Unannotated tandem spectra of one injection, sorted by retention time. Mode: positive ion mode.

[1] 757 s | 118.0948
strong (>30%): 87.003 92.062 96.037 97.033

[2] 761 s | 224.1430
strong (>30%): 91.055 93.069 121.067 165.055
medium (5-30%): 77.039 79.054 89.046 105.050 105.985 119.046 129.992 141.929 166.059 183.972

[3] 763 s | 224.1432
strong (>30%): 91.055 93.072 121.064 165.056
medium (5-30%): 103.054 119.047 122.053 132.962 149.024 161.967 166.057 174.990 179.977 180.010

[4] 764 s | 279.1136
strong (>30%): 121.028 149.026 176.987 201.051 203.003 219.057 233.114
medium (5-30%): 148.992 148.998 153.955 170.026 179.002 194.992 197.010

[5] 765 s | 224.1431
strong (>30%): 93.071 121.066 165.057
medium (5-30%): 91.055 91.064 92.048 92.057 105.044 116.973 119.048 149.027 155.976 166.056 177.957

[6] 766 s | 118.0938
strong (>30%): 79.103 95.950 102.938 106.014 106.042 114.044
medium (5-30%): 70.063 95.117

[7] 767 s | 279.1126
strong (>30%): 149.020 176.983 201.043 209.875 219.058 253.890
medium (5-30%): 133.102 171.036 173.054 174.057 219.083 220.058 220.074 255.953

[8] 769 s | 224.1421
strong (>30%): 91.053 93.069 121.065 165.059
medium (5-30%): 92.050 93.079 94.068 116.970 119.066 120.042 121.051 161.968 165.045 177.957

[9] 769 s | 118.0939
strong (>30%): 94.939 112.953 113.965 114.041

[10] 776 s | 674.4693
strong (>30%): 201.094 202.101 246.092 576.399 638.407
medium (5-30%): 184.093 201.108 594.413 595.399 612.426 613.421 630.429 631.424 639.408

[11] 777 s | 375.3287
strong (>30%): 157.101 200.996 223.891 232.106 235.148 281.985 281.998 317.036 346.952 375.329
medium (5-30%): 135.969 184.115 263.863 333.862

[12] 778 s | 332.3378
strong (>30%): 153.095 210.923 215.895 228.887 236.875 284.885 285.885 286.883 304.868
medium (5-30%): 199.888 219.873 219.906 230.881 314.305

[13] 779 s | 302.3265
strong (>30%): 284.293
medium (5-30%): 95.085 123.115 210.925 225.914 237.898 240.882 251.911 254.285 266.282 279.906 284.319 285.296 285.309

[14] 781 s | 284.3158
strong (>30%): 150.957 154.082 176.933 220.885 228.900 233.903 251.911 253.906 256.889 256.898 259.893 261.894 262.979 279.902

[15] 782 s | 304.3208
strong (>30%): 91.054 212.237 255.910 284.295
medium (5-30%): 91.063 113.060 133.974 235.893 235.914 236.903 244.955 273.895 279.939 281.900

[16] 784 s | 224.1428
strong (>30%): 91.055 93.072 121.064 165.056
medium (5-30%): 89.035 103.051 119.055 144.067 155.979 161.972 166.058 169.043 200.974 201.003

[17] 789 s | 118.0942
strong (>30%): 75.927 92.947 114.043 115.965
medium (5-30%): 99.916

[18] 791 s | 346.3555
strong (>30%): 310.313 328.324
medium (5-30%): 280.299 283.902 285.872 292.293 292.310 293.277 293.288 298.316 311.326 328.357 328.371 329.322

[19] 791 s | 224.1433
strong (>30%): 91.056 93.069 103.055 121.067 165.055
medium (5-30%): 93.079 95.049 117.980 121.074 132.969 148.966 153.961 166.059 179.982

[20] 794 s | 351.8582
strong (>30%): 166.057 220.895 233.897 237.904 244.084 261.222 286.885 304.873 309.954 311.076 350.278
medium (5-30%): 219.885 219.897 238.914

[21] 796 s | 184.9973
strong (>30%): 114.954 116.972 118.964 132.969 134.961 148.963
medium (5-30%): 115.964 117.979 133.971 133.974 144.000 150.960 161.971 171.983

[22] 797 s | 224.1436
strong (>30%): 91.055 93.070 121.065 165.054
medium (5-30%): 91.035 92.059 116.978 121.080 148.964 150.025 165.076 179.980 200.970 222.111

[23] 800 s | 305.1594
strong (>30%): 193.015
medium (5-30%): 81.032 109.028 137.020 165.020 194.017 211.027
weak (<5%): 109.040 113.062 137.028 214.985 225.037 236.882 253.071

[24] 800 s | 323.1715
strong (>30%): 193.014 211.026 305.140
medium (5-30%): 109.028 137.024 165.019 194.017 306.142
weak (<5%): 81.032 119.012 166.023 193.045 234.038 305.168

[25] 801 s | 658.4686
strong (>30%): 202.101 246.091 305.145
medium (5-30%): 183.081 184.091 201.092 203.101 247.097 248.089 309.953 323.146 329.836 596.427 597.221

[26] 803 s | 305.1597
strong (>30%): 193.014
medium (5-30%): 109.030 137.023 165.018 194.017 211.024
weak (<5%): 81.036 113.063 195.024 212.023 212.027 212.036 225.042 253.071

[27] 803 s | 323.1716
strong (>30%): 193.014 305.140
medium (5-30%): 81.033 109.029 137.023 165.019 194.017 211.024 306.141
weak (<5%): 166.022 212.027 235.057 305.190 307.146

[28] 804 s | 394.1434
strong (>30%): 134.991 157.101 199.882 231.967 241.001 246.928 246.960 276.992 283.027 291.219 333.831 347.892 349.847 372.115

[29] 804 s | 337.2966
strong (>30%): 165.016 196.896 202.876 219.883 226.861 228.941 252.935 288.881 305.127 305.140 323.153
medium (5-30%): 169.033 242.906 290.879

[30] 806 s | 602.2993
strong (>30%): 268.004 283.996 322.014 584.246
medium (5-30%): 86.093 184.075 242.927 242.938 268.020 323.021 355.219 569.757 585.235 586.242

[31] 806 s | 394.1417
strong (>30%): 133.976 149.020 192.913 220.888 228.894 233.899 251.910 253.195 256.892 256.908 313.815 347.893 347.908 349.897

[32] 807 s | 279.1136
strong (>30%): 95.005 149.023 201.046 219.062 229.904
medium (5-30%): 129.065 140.074 176.994 177.004 187.133 195.000 234.916 236.879 259.976

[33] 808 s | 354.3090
strong (>30%): 103.076
medium (5-30%): 87.047 101.102 104.080 119.072 133.975 163.135 175.135 261.220 262.226
weak (<5%): 95.088 101.096 135.116 175.165

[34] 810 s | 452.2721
strong (>30%): 184.073 446.153
medium (5-30%): 104.111 159.111 185.080 210.113 261.919 298.019 328.754 345.098 348.827 365.901 370.876 407.964

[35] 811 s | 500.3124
strong (>30%): 457.230
medium (5-30%): 96.091 138.977 176.993 195.029 227.147 336.937 394.123 439.227 455.764 458.241 458.771 461.237 497.840

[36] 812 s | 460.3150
strong (>30%): 232.884 327.822 329.821 369.817 394.118 396.111 396.117 397.345 413.363 417.133
medium (5-30%): 251.151 255.023 396.107 429.749

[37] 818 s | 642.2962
strong (>30%): 81.068 104.107 129.992 222.910 294.935 303.151 358.982 418.118 482.743 497.707 549.682 579.758 587.542 628.649

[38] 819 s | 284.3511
strong (>30%): 251.914 261.896 279.905
medium (5-30%): 148.963 228.893 233.902 234.899 235.895 246.906 249.917 252.906 253.905 256.892 261.927

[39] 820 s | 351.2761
strong (>30%): 102.958 103.078 123.126 135.117 174.901 218.890 251.911 253.905 257.877 260.032 284.880 286.885 308.891 308.910

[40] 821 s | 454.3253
strong (>30%): 184.078 269.176 313.278 410.752 452.244
medium (5-30%): 134.014 185.072 189.107 282.167 313.324 359.877 369.779 414.744 452.230

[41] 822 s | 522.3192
strong (>30%): 337.276
medium (5-30%): 184.073 338.280 520.344
weak (<5%): 81.068 86.097 95.087 98.985 104.108 260.051 337.338 338.306 339.280 350.265

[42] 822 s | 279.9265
strong (>30%): 149.023 219.057
medium (5-30%): 121.028 121.102 150.031 183.037 229.917 234.149 236.038 253.890 258.892 259.889 272.888 278.219

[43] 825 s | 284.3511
strong (>30%): 251.912 256.890 261.897 279.907
medium (5-30%): 116.970 228.894 228.904 233.902 233.912 235.893 238.876 252.913 261.911 281.893

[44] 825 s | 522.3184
strong (>30%): 184.074 337.274 520.346
medium (5-30%): 124.998 337.306 338.280 520.317
weak (<5%): 81.067 155.007 263.232 284.882 337.325 372.813 389.754

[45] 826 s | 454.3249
strong (>30%): 313.274
medium (5-30%): 216.065 282.301 283.287 313.306 314.275 314.289 393.245 436.285
weak (<5%): 155.016 216.069 282.273 315.282 322.830

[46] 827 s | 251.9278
strong (>30%): 133.974 247.981
medium (5-30%): 107.087 125.942 133.991 154.040 167.900 173.095 189.878 191.080 193.081 247.873 248.871 250.179

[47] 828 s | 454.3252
strong (>30%): 313.276
medium (5-30%): 282.282 313.311 313.342 314.278 393.243 436.283
weak (<5%): 155.010 216.064 313.243 314.303 315.279 334.881 394.293

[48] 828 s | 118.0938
strong (>30%): 115.964
medium (5-30%): 93.916

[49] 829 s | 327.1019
strong (>30%): 152.063 153.071 202.907 228.114 228.900 233.900 233.916 246.906 251.912 261.892 263.895 279.906 327.100
medium (5-30%): 262.896

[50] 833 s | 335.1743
strong (>30%): 287.883 288.879
medium (5-30%): 183.030 201.867 220.892 220.910 258.903 273.189 286.883 286.899 286.924 290.876 303.835 320.908

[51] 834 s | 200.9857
strong (>30%): 133.975 151.986
medium (5-30%): 84.959 100.969 102.975 116.970 132.976 133.991 148.953 155.977 177.957 177.971 179.984 194.993

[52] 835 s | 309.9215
strong (>30%): 286.884
medium (5-30%): 111.968 167.889 167.906 202.907 210.930 220.872 228.878 237.903 242.925 262.991 275.887 280.894 288.882

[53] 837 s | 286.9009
strong (>30%): 115.968 194.939 228.891 230.891 240.874 251.904 252.909 253.910 256.893 258.887 261.893 279.902 281.903 284.330

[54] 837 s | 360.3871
strong (>30%): 91.057 133.977 163.982 170.979 171.981 193.994 203.935 213.920 242.131 264.181 293.966 318.986 356.810 356.914

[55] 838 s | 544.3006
strong (>30%): 105.069 137.100 195.008 207.996 337.278 439.233 457.234 542.314
medium (5-30%): 425.081 433.113 443.742 457.746 461.777 526.244

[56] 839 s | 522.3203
strong (>30%): 337.276
medium (5-30%): 88.039 98.984 106.050 155.010 173.022 260.053 263.238 264.241 338.280 350.271 417.248 504.274
weak (<5%): 245.229

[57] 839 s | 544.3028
strong (>30%): 95.087 453.771 457.234
medium (5-30%): 161.992 184.067 207.998 303.867 328.910 337.277 377.270 413.748 439.254 453.776 458.257

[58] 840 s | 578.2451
strong (>30%): 473.160 475.156
medium (5-30%): 171.032 179.037 184.074 211.059 222.100 228.929 228.939 243.971 303.984 336.027 474.171 549.761

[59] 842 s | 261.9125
strong (>30%): 233.910 246.904 251.911 255.902
medium (5-30%): 134.013 189.997 195.927 235.894 238.878 240.875 250.899 253.910 258.892 261.912

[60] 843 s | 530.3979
strong (>30%): 121.077 232.107 250.117
medium (5-30%): 104.051 118.087 122.080 186.097 232.130 233.087 233.098 251.128 447.753 448.748 486.736

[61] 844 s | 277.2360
strong (>30%): 149.002 149.020 201.048 218.010 219.058 251.912 269.917
medium (5-30%): 144.102 147.119 153.067 175.105 179.149 216.983 270.924

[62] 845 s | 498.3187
strong (>30%): 313.273
medium (5-30%): 98.983 123.081 207.007 214.879 259.004 285.824 313.301 314.279 330.814 407.760 435.742 465.178 495.846

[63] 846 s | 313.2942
strong (>30%): 104.107 151.955 200.934 214.097 222.909 226.900 228.888 233.040 249.991 251.912 262.874 264.916 288.878 290.868

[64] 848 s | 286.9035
strong (>30%): 150.955 228.894 230.892 233.903 235.899 235.912 251.916 253.907 261.895 261.906 279.908 280.907 281.903 285.336

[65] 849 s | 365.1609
strong (>30%): 86.060 114.947 131.101 156.045 173.045 209.896 220.901 271.941 285.910 299.861 318.122 340.959 348.832 351.819

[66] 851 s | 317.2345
strong (>30%): 117.964 119.085 162.972 251.915 253.911 256.907 262.898 267.907 269.876 269.923 271.895 271.910 272.939 294.917

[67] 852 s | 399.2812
strong (>30%): 115.969 199.076 299.163 351.836 352.839 353.833
medium (5-30%): 133.975 335.828 349.808 353.855 354.826 355.815 355.836 372.826

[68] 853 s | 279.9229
strong (>30%): 149.022 154.078 201.046 219.059
medium (5-30%): 129.075 164.151 173.053 174.064 183.032 195.993 206.941 233.904 236.900 255.897

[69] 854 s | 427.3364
strong (>30%): 83.048 90.948 148.964 151.111 155.011 169.884 182.979 313.273 324.328 331.810 341.203 368.944 393.243 409.302

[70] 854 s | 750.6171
strong (>30%): 750.609
medium (5-30%): 109.094 118.090 140.071 156.043 167.070 179.135 340.092 412.889 420.310 428.839 451.014 709.513 709.531

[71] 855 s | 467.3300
strong (>30%): 168.949 175.148 178.071 187.075 198.976 206.895 239.139 267.158 310.836 315.180 348.834 359.812 360.783 370.787

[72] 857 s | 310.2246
strong (>30%): 149.021 219.176 247.173
medium (5-30%): 115.051 123.074 176.101 181.031 201.870 219.874 220.890 236.883 258.863 259.862 286.881

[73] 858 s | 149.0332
strong (>30%): 121.030
medium (5-30%): 90.043 94.957 104.954 108.027 109.075 111.043 116.969 121.002 121.049 122.034 122.044 124.944 139.077

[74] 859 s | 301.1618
strong (>30%): 209.906 210.879 228.895 249.894 251.910 252.925 255.909 255.914 256.890 283.146
medium (5-30%): 91.053 147.117 210.013 211.892

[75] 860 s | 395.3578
strong (>30%): 102.958 210.153 246.907 296.971 303.059 320.837 321.992 331.872 347.892 351.829 375.302
medium (5-30%): 97.119 135.128 349.088

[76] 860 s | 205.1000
strong (>30%): 149.023
medium (5-30%): 121.034 133.965 134.962 135.987 150.024 150.962 151.032 167.034
weak (<5%): 109.075 148.968 153.987 168.035 199.976

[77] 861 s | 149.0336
strong (>30%): 121.030
medium (5-30%): 93.033 122.033
weak (<5%): 80.039 98.038 106.954 111.043 116.975 118.966 120.979 121.056 121.069 121.147 123.962

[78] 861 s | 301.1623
strong (>30%): 113.063 130.020 177.112 210.875 236.879 245.080 247.900 251.904 261.898 267.155 279.911 283.901 285.914 299.184

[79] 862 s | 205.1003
strong (>30%): 149.023
medium (5-30%): 121.026 132.966 133.977 134.969 135.966 150.028
weak (<5%): 148.046 149.986 151.997 152.980 167.039 182.993 190.057

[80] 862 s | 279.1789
strong (>30%): 149.024
medium (5-30%): 121.029 150.027 167.034
weak (<5%): 151.030 190.050 209.081

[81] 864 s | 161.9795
strong (>30%): 116.974 118.968 148.961
medium (5-30%): 96.941 106.066 107.093 132.971 133.974 149.954 150.957 151.980 152.969 152.984 160.012

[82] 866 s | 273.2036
strong (>30%): 251.912 269.914 269.927
medium (5-30%): 132.992 157.086 175.163 205.043 210.917 214.079 225.896 246.915 248.913 252.935 255.195

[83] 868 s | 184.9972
strong (>30%): 116.973 132.969 133.976 148.963 150.958
medium (5-30%): 114.956 115.963 117.981 118.968 132.951 134.963 135.970 161.992 171.975

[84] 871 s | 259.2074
strong (>30%): 102.949 115.963 195.001 228.893 233.900 235.898 251.914 253.906 257.302
medium (5-30%): 76.934 117.962 133.975 192.016 230.889

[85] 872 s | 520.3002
strong (>30%): 109.095 133.098 184.071 195.006 207.997 274.119 282.184 322.000 337.288 412.813 415.226 433.234 474.190 481.003

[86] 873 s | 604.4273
strong (>30%): 177.129 263.161
medium (5-30%): 163.076 207.105 207.125 217.122 219.136 237.889 263.181 264.164 475.242 524.207 540.695 604.435

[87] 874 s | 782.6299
strong (>30%): 184.073
medium (5-30%): 185.077
weak (<5%): 86.094 124.999 125.002 125.004 140.078 178.979 184.038 196.027 235.078 327.978 397.934 599.507

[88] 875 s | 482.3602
strong (>30%): 341.305
medium (5-30%): 198.053 267.263 310.313 310.323 321.821 341.345 342.307 342.343 343.227 421.270 434.137 465.308 482.357

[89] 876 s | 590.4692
strong (>30%): 149.025 301.141 315.159 317.196 573.406
medium (5-30%): 133.091 177.109 247.202 247.207 247.211 316.163 340.275 574.408 576.092

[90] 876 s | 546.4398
strong (>30%): 133.086 247.208 335.264 403.241 529.373 529.391 529.423 530.387
medium (5-30%): 140.069 145.107 177.140 404.234 423.305 546.437

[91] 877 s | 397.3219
strong (>30%): 133.975 271.166 333.825 335.814 335.833 349.881 351.833 351.848 352.828 352.832 352.838 369.847 380.220 380.381
